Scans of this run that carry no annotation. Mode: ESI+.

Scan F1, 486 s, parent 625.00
strong (>30%): 268.264 411.199
medium (5-30%): 177.127 205.122 265.144 269.267 399.199 412.202 451.320 473.302

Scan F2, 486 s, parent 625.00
strong (>30%): 268.264 411.199
medium (5-30%): 177.127 205.123 265.144 269.268 399.199 412.203 473.302
weak (<5%): 451.320

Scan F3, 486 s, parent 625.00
strong (>30%): 411.199
medium (5-30%): 268.264 399.199 412.202
weak (<5%): 205.122 265.108 265.144 269.267 409.183 473.302

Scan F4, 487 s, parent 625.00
strong (>30%): 411.199
medium (5-30%): 207.066 265.107 268.263 279.093 399.199 409.183 412.202
weak (<5%): 191.106 201.047

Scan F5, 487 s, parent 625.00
strong (>30%): 411.199
medium (5-30%): 149.024 201.047 207.066 265.108 268.264 399.199 409.185 412.203 561.359

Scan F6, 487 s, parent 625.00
strong (>30%): 265.108 411.199
medium (5-30%): 84.960 149.024 207.066 268.265 279.094 401.174 409.184 412.203

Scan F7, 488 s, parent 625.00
strong (>30%): 265.108 411.199
medium (5-30%): 149.024 207.066 255.233 279.094 401.173 409.184 412.203 441.225

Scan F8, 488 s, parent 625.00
strong (>30%): 265.108 411.199
medium (5-30%): 149.024 207.066 255.233 266.111 279.094 401.173 409.183 412.203

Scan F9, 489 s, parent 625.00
strong (>30%): 411.199
medium (5-30%): 177.127 205.122 207.066 265.107 401.172 412.202
weak (<5%): 265.145 402.176 409.183

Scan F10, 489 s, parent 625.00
strong (>30%): 411.199
medium (5-30%): 177.127 205.122 207.066 265.108 399.200 401.173 412.203
weak (<5%): 381.264 397.199

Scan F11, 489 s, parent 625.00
strong (>30%): 411.199
medium (5-30%): 205.123 207.065 265.108 327.142 381.263 397.199 399.199 401.174 412.203

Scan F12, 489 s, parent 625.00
strong (>30%): 411.200
medium (5-30%): 207.066 265.108 327.142 381.264 397.199 399.200 412.203
weak (<5%): 205.123 401.174

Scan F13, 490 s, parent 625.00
strong (>30%): 411.199
medium (5-30%): 207.066 265.108 327.142 381.263 397.199 399.199 412.203
weak (<5%): 149.024 415.174

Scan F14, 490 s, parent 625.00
strong (>30%): 411.199
medium (5-30%): 207.066 265.108 327.142 397.199 399.199 412.203 415.173
weak (<5%): 84.960 400.203

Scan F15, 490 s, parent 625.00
strong (>30%): 411.199
medium (5-30%): 84.960 191.107 207.065 265.108 279.094 327.142 399.199 412.202 415.174

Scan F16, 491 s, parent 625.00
strong (>30%): 411.199
medium (5-30%): 84.960 207.066 262.082 265.108 327.142 399.200 401.173 412.203 415.174

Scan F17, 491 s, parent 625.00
strong (>30%): 411.199
medium (5-30%): 201.047 207.066 265.107 279.094 327.142 399.200 401.173 412.203 485.251

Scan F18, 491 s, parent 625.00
strong (>30%): 401.173 411.199
medium (5-30%): 84.960 207.066 265.108 279.094 402.176 412.203 423.199 485.250

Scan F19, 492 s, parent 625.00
strong (>30%): 401.172 411.199
medium (5-30%): 201.047 207.066 265.108 279.094 402.176 412.203 423.199 485.250

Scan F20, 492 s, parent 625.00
strong (>30%): 401.173 411.199
medium (5-30%): 91.054 207.066 265.108 268.264 304.300 402.176 412.203 485.250

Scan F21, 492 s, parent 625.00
strong (>30%): 401.173 411.199
medium (5-30%): 91.055 212.238 265.108 268.264 304.300 402.176 412.203 439.210

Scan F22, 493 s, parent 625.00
strong (>30%): 304.300 401.173 411.199
medium (5-30%): 91.054 212.238 265.108 268.264 402.177 412.203 439.209

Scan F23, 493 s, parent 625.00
strong (>30%): 91.055 304.300 401.172 411.199
medium (5-30%): 212.237 268.264 305.304 402.176 412.202 439.209

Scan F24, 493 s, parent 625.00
strong (>30%): 304.301 401.173 411.199
medium (5-30%): 91.055 212.238 268.264 305.304 402.176 412.203 439.210

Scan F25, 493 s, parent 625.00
strong (>30%): 304.300 401.173 411.199
medium (5-30%): 91.055 212.237 339.181 402.176 412.202 439.209 441.223

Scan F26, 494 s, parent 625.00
strong (>30%): 401.173 411.199
medium (5-30%): 91.054 212.238 304.301 339.181 402.176 412.203 439.209 441.225

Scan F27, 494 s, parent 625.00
strong (>30%): 401.172 411.199
medium (5-30%): 91.055 304.300 339.181 402.175 412.202 439.209 441.224 529.277

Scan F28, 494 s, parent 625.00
strong (>30%): 401.173 411.199
medium (5-30%): 91.054 279.093 339.180 402.176 412.203 439.208 441.225 529.277

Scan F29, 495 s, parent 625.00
strong (>30%): 339.179 401.172 411.199
medium (5-30%): 201.047 279.094 402.176 412.203 439.208 441.224 529.276

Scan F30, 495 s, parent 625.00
strong (>30%): 339.180 411.199
medium (5-30%): 84.960 279.094 337.105 401.173 412.203 439.206 441.224 529.277

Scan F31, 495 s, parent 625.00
strong (>30%): 411.200
medium (5-30%): 84.960 201.047 279.094 337.105 339.179 401.173 412.203 439.206 529.279

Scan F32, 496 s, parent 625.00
strong (>30%): 401.172 411.199
medium (5-30%): 84.960 163.113 262.081 279.093 337.106 339.178 402.176 412.203

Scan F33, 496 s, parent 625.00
strong (>30%): 401.172 411.199
medium (5-30%): 84.960 163.112 201.047 262.082 279.094 339.179 402.176 412.203

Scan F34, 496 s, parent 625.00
strong (>30%): 401.172 411.200
medium (5-30%): 84.960 163.112 201.047 262.082 279.094 339.179 402.176 412.203

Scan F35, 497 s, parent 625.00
strong (>30%): 401.172 411.199
medium (5-30%): 84.960 201.047 262.082 279.094 339.179 402.176 412.203 461.216

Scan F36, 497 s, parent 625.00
strong (>30%): 401.172 411.200
medium (5-30%): 84.960 201.047 262.082 279.094 339.179 402.176 412.204 573.305

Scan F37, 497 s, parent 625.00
strong (>30%): 401.173 411.201
medium (5-30%): 201.048 262.081 279.094 339.178 402.177 412.205 485.251 573.303

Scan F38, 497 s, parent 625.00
strong (>30%): 339.178 401.172 411.201 485.252 573.304
medium (5-30%): 84.960 201.047 279.094 402.176 497.235

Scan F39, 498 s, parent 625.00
strong (>30%): 339.178 401.173 411.200 485.251 497.236 573.303
medium (5-30%): 84.960 279.094 402.176 486.255

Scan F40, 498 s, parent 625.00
strong (>30%): 401.172 411.200 485.251 497.236 573.303
medium (5-30%): 84.960 279.094 339.178 412.203 486.255

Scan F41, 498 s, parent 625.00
strong (>30%): 411.200 485.252 497.237
medium (5-30%): 201.047 210.086 279.094 339.179 412.203 486.255 573.304

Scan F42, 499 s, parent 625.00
strong (>30%): 411.199 485.252 497.236
medium (5-30%): 201.047 279.093 315.156 339.179 412.203 455.352 486.255

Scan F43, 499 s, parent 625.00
strong (>30%): 411.200 485.252 497.237
medium (5-30%): 84.960 201.047 207.066 210.088 265.108 279.095 412.203

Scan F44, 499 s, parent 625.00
strong (>30%): 265.107 279.095 411.200 485.253 497.237
medium (5-30%): 84.960 201.047 207.066 210.087 423.362

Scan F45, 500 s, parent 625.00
strong (>30%): 84.960 201.047 207.067 265.108 279.093 411.200 423.362 497.237 505.239 617.329

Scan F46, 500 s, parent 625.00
strong (>30%): 265.108 411.201 423.363 469.368 497.236 505.238 581.384 617.330
medium (5-30%): 207.066 279.094

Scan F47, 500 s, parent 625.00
strong (>30%): 265.108 411.202 423.362 469.368 497.238 505.238 581.383 617.329
medium (5-30%): 424.365 529.277

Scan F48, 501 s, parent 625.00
strong (>30%): 265.108 423.362 469.367 497.237 505.238 529.277 581.383 617.330 618.333
medium (5-30%): 411.202

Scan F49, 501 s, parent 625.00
strong (>30%): 265.108 423.362 497.237 529.277 617.330
medium (5-30%): 210.087 397.184 469.367 505.238 530.280

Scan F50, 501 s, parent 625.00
strong (>30%): 265.107 497.237 529.277 530.280
medium (5-30%): 207.066 210.086 397.184 423.362 471.166 617.330

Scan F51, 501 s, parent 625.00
strong (>30%): 497.237 529.277
medium (5-30%): 207.065 210.087 265.107 296.295 397.184 471.165 530.280 617.330

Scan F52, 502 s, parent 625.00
strong (>30%): 497.236 529.277
medium (5-30%): 207.066 210.087 265.107 296.295 327.167 397.184 498.240 530.281

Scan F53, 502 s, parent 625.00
strong (>30%): 265.108 327.168 397.184 497.236 529.278
medium (5-30%): 207.066 210.087 296.295 339.179 530.280

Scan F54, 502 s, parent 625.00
strong (>30%): 265.107 327.168 339.178 397.183 412.320 497.236 529.277 530.280
medium (5-30%): 201.047 210.087

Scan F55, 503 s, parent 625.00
strong (>30%): 201.047 207.066 265.108 279.094 327.168 339.179 397.184 412.322 497.237 529.278

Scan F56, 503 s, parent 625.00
strong (>30%): 207.066 265.108 327.167 397.184 412.321 429.189 497.236
medium (5-30%): 84.960 279.094 413.325

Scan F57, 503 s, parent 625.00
strong (>30%): 265.108 412.322 429.189
medium (5-30%): 207.066 327.168 397.184 413.325 430.193 497.237 573.304

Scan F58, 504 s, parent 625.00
strong (>30%): 429.189
medium (5-30%): 173.060 207.066 265.108 412.321 413.325 430.192 497.236 573.304 574.307

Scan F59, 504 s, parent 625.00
strong (>30%): 429.189
medium (5-30%): 173.060 207.065 265.108 412.321 430.192 573.303 574.307
weak (<5%): 105.034 497.237

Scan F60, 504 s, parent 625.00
strong (>30%): 429.189
medium (5-30%): 105.034 173.060 430.192 573.304 574.307
weak (<5%): 207.066 265.108 431.193 497.237

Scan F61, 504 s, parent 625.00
strong (>30%): 429.188
medium (5-30%): 173.060 430.192 573.303 574.307
weak (<5%): 105.034 207.066 265.109 429.398 431.193

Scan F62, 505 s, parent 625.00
strong (>30%): 429.189
medium (5-30%): 105.034 173.060 430.192 573.304 574.307
weak (<5%): 207.066 265.109 431.194 497.237

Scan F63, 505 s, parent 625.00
strong (>30%): 429.189
medium (5-30%): 105.034 173.060 207.065 430.192 497.236 573.303
weak (<5%): 265.108 431.193 574.306

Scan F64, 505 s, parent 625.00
strong (>30%): 429.189
medium (5-30%): 173.060 207.065 210.087 265.108 430.192 497.236 573.304
weak (<5%): 105.034 619.182

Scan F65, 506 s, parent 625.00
strong (>30%): 429.188
medium (5-30%): 149.024 173.060 207.066 210.087 265.109 430.192 497.236 573.303 619.182

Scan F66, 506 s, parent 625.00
strong (>30%): 429.189 497.236
medium (5-30%): 149.024 173.059 207.066 210.087 265.108 279.094 430.192 617.330

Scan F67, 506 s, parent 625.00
strong (>30%): 429.188 497.236 617.330
medium (5-30%): 173.060 207.065 210.087 305.110 311.129 430.192 618.333

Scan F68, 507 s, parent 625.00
strong (>30%): 311.127 429.188 617.329
medium (5-30%): 105.034 173.060 305.109 430.192 497.235 599.263 618.333

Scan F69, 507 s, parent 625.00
strong (>30%): 173.060 305.110 311.127 429.188 617.329 618.333
medium (5-30%): 105.034 279.094 430.192 599.264

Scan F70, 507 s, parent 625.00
strong (>30%): 105.034 173.060 311.127 429.188 617.329
medium (5-30%): 201.047 305.110 430.192 599.263 618.333

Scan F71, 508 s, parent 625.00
strong (>30%): 105.034 173.060 311.127 429.189 617.329
medium (5-30%): 279.094 305.110 430.193 599.263 618.333

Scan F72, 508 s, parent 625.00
strong (>30%): 173.060 305.110 311.127 429.189 617.329
medium (5-30%): 105.034 423.199 430.192 599.264 618.333

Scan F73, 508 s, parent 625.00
strong (>30%): 173.060 305.109 311.127 423.199 429.189 599.263 617.329
medium (5-30%): 105.034 276.102 430.193

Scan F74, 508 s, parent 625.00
strong (>30%): 173.060 203.107 276.102 305.110 311.127 423.199 429.190 599.264
medium (5-30%): 201.047 279.094

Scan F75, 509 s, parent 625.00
strong (>30%): 203.107 276.102 305.110 311.127 423.199 429.193 599.264
medium (5-30%): 173.060 279.094 424.203

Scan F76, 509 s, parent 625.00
strong (>30%): 276.102 305.110 311.127 423.199 429.194 599.264
medium (5-30%): 201.047 203.107 279.094 621.418

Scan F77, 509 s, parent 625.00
strong (>30%): 276.102 305.109 311.127 423.199 429.193 599.264
medium (5-30%): 201.046 203.107 279.094 621.419

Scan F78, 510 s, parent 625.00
strong (>30%): 276.102 305.109 311.127 423.199 429.193 599.264 621.419
medium (5-30%): 201.046 203.106 279.094

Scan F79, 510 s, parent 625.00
strong (>30%): 276.103 305.111 311.128 423.200 429.193
medium (5-30%): 201.048 279.095 430.195 599.266 621.420

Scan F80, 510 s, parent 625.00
strong (>30%): 311.127 423.199 429.190
medium (5-30%): 201.047 276.102 305.110 424.203 430.195 599.264 621.418

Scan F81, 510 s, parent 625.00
strong (>30%): 311.127 423.199 429.189
medium (5-30%): 203.107 279.094 305.110 424.202 430.196 599.263 621.418

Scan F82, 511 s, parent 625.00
strong (>30%): 423.199 429.190
medium (5-30%): 203.107 305.110 311.127 424.203 425.211 430.198 599.264 621.419

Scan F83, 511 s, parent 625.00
strong (>30%): 423.199 429.189
medium (5-30%): 203.107 305.110 311.127 424.203 425.212 430.199 599.264 621.419

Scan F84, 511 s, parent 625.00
strong (>30%): 423.199
medium (5-30%): 175.112 203.107 305.109 311.127 424.203 425.212 429.190 599.264 621.418

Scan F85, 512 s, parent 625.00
strong (>30%): 423.199
medium (5-30%): 175.112 203.107 305.110 311.127 424.203 425.213 429.190 599.264 621.418

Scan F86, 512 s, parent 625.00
strong (>30%): 423.199
medium (5-30%): 203.107 305.110 311.128 424.203 425.213 429.190 599.265 621.419 622.422

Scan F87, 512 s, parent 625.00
strong (>30%): 311.127 423.199 621.418
medium (5-30%): 200.201 305.110 424.203 425.214 429.190 452.238 599.264

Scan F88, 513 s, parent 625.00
strong (>30%): 200.201 305.110 311.127 423.199 429.189 621.418
medium (5-30%): 425.214 452.238 547.345 599.264

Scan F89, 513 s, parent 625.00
strong (>30%): 200.201 429.189
medium (5-30%): 88.076 102.092 201.205 311.127 423.199 430.193 452.238 621.419

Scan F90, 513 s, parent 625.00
strong (>30%): 200.202 429.189
medium (5-30%): 88.076 102.092 116.107 201.205 311.127 423.200 430.192 621.419

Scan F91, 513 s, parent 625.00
strong (>30%): 200.202 429.189
medium (5-30%): 88.076 102.092 116.107 201.205 430.193 621.418
weak (<5%): 311.128 423.200

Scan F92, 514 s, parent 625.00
strong (>30%): 200.203 429.189
medium (5-30%): 88.076 102.092 116.107 201.205 423.200 430.192
weak (<5%): 425.215 621.419

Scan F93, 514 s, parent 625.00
strong (>30%): 200.202 429.189
medium (5-30%): 88.076 102.092 201.206 423.199 430.192
weak (<5%): 116.108 330.337 339.193

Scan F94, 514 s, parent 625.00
strong (>30%): 200.201 429.189
medium (5-30%): 88.076 102.092 201.204 330.337 339.194 423.200 430.192
weak (<5%): 116.107

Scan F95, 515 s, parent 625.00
strong (>30%): 200.202 429.189
medium (5-30%): 88.076 102.092 116.108 201.205 330.337 339.194 423.200 430.193

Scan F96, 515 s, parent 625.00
strong (>30%): 200.202 339.194 423.199 429.189
medium (5-30%): 88.076 102.092 201.205 330.337 340.197 430.192

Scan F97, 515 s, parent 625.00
strong (>30%): 200.202 339.193 423.199 429.189
medium (5-30%): 88.076 102.092 201.205 330.337 340.197 341.353

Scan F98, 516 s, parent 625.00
strong (>30%): 200.201 339.193 423.199 429.188
medium (5-30%): 271.206 330.336 340.197 341.353 425.214 496.264

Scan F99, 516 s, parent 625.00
strong (>30%): 200.201 339.193 429.189
medium (5-30%): 271.206 340.197 341.353 423.199 425.214 496.264 509.237

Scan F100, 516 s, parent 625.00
strong (>30%): 339.194 429.189 496.264
medium (5-30%): 200.202 271.207 340.197 423.200 425.215 496.766 509.236

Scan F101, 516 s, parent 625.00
strong (>30%): 339.194 429.189 496.265
medium (5-30%): 271.207 340.197 343.132 425.215 430.196 496.766 509.237

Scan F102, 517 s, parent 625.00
strong (>30%): 339.193 429.189
medium (5-30%): 105.070 337.115 343.132 425.215 430.200 496.264 509.237 518.277

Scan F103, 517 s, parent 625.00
strong (>30%): 429.189 430.206 518.277
medium (5-30%): 105.070 337.115 339.193 343.132 425.215 509.236 518.779

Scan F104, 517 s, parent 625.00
strong (>30%): 429.189 430.211 518.278
medium (5-30%): 105.070 337.116 339.194 343.133 425.216 430.726 518.780

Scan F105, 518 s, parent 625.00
strong (>30%): 343.132 425.215 429.189 430.218 518.278 518.779
medium (5-30%): 105.070 242.285 337.115 430.726

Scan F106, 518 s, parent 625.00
strong (>30%): 105.070 242.285 337.115 343.132 425.215 429.189 430.218 518.277 518.778 540.291

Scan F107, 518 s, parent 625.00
strong (>30%): 105.070 242.284 337.115 343.132 425.215 429.189 430.219 518.277 540.291 540.792

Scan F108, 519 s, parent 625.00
strong (>30%): 105.070 242.285 337.115 343.132 357.168 425.215 429.189 452.238 540.290 540.792

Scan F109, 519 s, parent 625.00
strong (>30%): 105.070 343.132 357.167 425.215 429.189 452.238 452.740 511.251 540.290 540.792

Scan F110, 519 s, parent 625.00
strong (>30%): 343.132 357.168 423.200 425.215 429.189 452.238 452.739 511.252 540.290 540.792

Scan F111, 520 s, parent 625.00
strong (>30%): 343.132 357.168 423.200 425.215 429.189 452.237 452.740 511.252 540.291 562.304

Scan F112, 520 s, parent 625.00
strong (>30%): 343.132 357.168 429.189 452.238 511.252 562.303 562.805
medium (5-30%): 423.200 474.250 512.255

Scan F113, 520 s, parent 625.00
strong (>30%): 357.168 429.189 474.251 511.252 562.303
medium (5-30%): 105.070 343.132 423.200 512.256 562.806

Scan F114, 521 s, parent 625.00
strong (>30%): 429.189 474.251 511.252 562.304
medium (5-30%): 343.132 357.167 423.199 474.753 512.255 562.805

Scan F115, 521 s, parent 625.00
strong (>30%): 474.251 474.753 511.252 562.303
medium (5-30%): 105.070 343.132 423.200 429.190 512.256 584.316

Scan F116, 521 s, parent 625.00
strong (>30%): 474.251 511.252 584.317
medium (5-30%): 105.070 343.132 423.200 474.753 512.255 562.304 584.818

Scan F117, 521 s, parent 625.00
strong (>30%): 474.251 511.251 584.316
medium (5-30%): 105.070 343.131 474.753 496.265 496.766 512.255 584.818

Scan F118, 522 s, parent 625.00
strong (>30%): 496.264 511.251 584.316
medium (5-30%): 105.070 343.132 425.215 474.251 496.766 512.255 584.818

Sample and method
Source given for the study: cover crops
Preparation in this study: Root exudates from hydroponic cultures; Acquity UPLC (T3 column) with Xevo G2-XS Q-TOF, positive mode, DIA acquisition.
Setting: hydroponic
Material: root exudate
Method: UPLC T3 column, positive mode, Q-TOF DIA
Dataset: CoverCrop RootExudates LCMS/MS DIA
Repository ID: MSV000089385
